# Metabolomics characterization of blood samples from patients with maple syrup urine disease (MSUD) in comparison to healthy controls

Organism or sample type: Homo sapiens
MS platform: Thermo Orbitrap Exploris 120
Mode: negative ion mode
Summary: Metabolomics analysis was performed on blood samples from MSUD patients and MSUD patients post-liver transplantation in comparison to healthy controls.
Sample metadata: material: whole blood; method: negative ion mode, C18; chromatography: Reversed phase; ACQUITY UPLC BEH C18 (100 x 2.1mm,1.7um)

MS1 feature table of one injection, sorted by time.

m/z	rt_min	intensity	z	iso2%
134.046	6.45	3.8e5	-	-
147.969	6.45	2.9e5	-	-
182.929	6.45	1.5e6	-	-
146.999	6.45	9.7e5	-	-
224.819	6.45	6.4e5	-	-
277.123	6.45	6.2e5	-	-
158.982	6.45	6.0e5	-	-
179.946	6.45	4.6e5	-	-
834.523	6.45	4.3e5	-	-
199.815	6.45	4.3e5	-	-
160.805	6.45	4.0e5	-	-
206.789	6.45	3.6e5	-	-
159.066	6.45	3.4e5	-	-
118.932	6.45	3.1e5	-	-
257.819	6.45	3.0e5	-	-
524.298	6.46	1.6e6	1	-
177.949	6.46	8.2e5	-	-
211.946	6.46	4.9e5	-	-
211.831	6.46	3.4e5	-	-
269.131	6.46	3.4e5	-	-
129.055	6.46	3.0e5	-	-
197.818	6.47	7.2e5	-	-
115.925	6.47	5.5e5	-	-
700.528	6.47	4.9e5	-	-
288.769	6.47	4.5e5	-	-
125.872	6.47	4.0e5	-	-
195.821	6.47	3.9e5	-	-
367.244	6.47	3.0e5	-	-
209.949	6.48	3.0e6	-	-
833.518	6.48	6.0e5	-	-
423.326	6.48	5.6e5	-	-
191.854	6.48	4.5e5	-	-
458.650	6.48	3.4e5	-	-
98.948	6.48	2.9e5	-	-
362.255	6.49	2.6e6	1	-
357.218	6.49	9.8e5	-	-
522.273	6.49	5.4e5	-	-
253.253	6.49	1.5e6	-	-
384.237	6.49	5.5e5	-	-
424.124	6.49	4.8e5	-	-
386.273	6.49	3.7e5	-	-
134.864	6.50	3.2e6	-	-
219.891	6.50	2.7e6	-	-
489.277	6.50	2.5e6	1	-
221.888	6.50	2.3e6	-	-
177.844	6.50	1.1e6	-	-
283.110	6.50	1.1e6	1	-
223.885	6.50	8.7e5	-	-
416.074	6.50	7.3e5	-	-
418.071	6.50	7.0e5	-	-
355.158	6.50	6.3e5	-	-
788.544	6.50	5.8e5	-	-
723.520	6.50	5.4e5	-	-
416.666	6.50	3.6e5	-	-
160.973	6.51	3.5e6	-	-
117.918	6.51	2.7e6	-	-
268.801	6.51	2.0e6	-	-
442.090	6.51	1.9e6	-	-
117.935	6.51	1.6e6	-	-
444.086	6.51	1.6e6	1	43
210.842	6.51	1.3e6	-	-
400.147	6.51	1.2e6	1	37
281.248	6.51	1.1e6	1	-
393.278	6.51	1.1e6	-	-
208.845	6.51	1.0e6	-	-
195.862	6.51	1.0e6	-	-
381.173	6.51	8.8e5	-	-
134.866	6.51	8.5e5	-	-
353.778	6.51	6.5e5	-	-
369.752	6.51	6.1e5	-	-
97.930	6.51	5.9e5	-	-
195.800	6.51	5.5e5	-	-
199.794	6.51	4.4e5	-	-
136.921	6.51	4.3e5	-	-
381.247	6.51	4.1e5	-	-
402.689	6.51	3.7e5	-	-
174.839	6.52	3.8e6	-	-
599.319	6.52	3.4e6	1	8
132.867	6.52	3.1e6	-	-
133.923	6.52	2.2e6	-	-
197.022	6.52	1.3e6	-	-
130.928	6.52	1.1e6	-	-
118.899	6.52	6.5e5	-	-
152.871	6.52	5.1e5	-	-
462.645	6.52	4.2e5	-	-
395.274	6.52	4.1e5	-	-
418.663	6.52	3.4e5	-	-
100.914	6.52	3.3e5	-	-
165.939	6.52	2.9e5	-	-
87.002	6.53	1.7e6	-	-
328.756	6.53	5.7e5	-	-
358.707	6.53	3.8e5	-	-
116.951	6.53	3.5e5	-	-
142.050	6.53	3.3e5	-	-
86.006	6.53	5.3e5	-	-
199.019	6.53	4.8e5	-	-
278.830	6.53	4.2e5	-	-
340.736	6.53	4.0e5	-	-
443.684	6.53	3.4e5	-	-
218.965	6.53	3.3e5	-	-
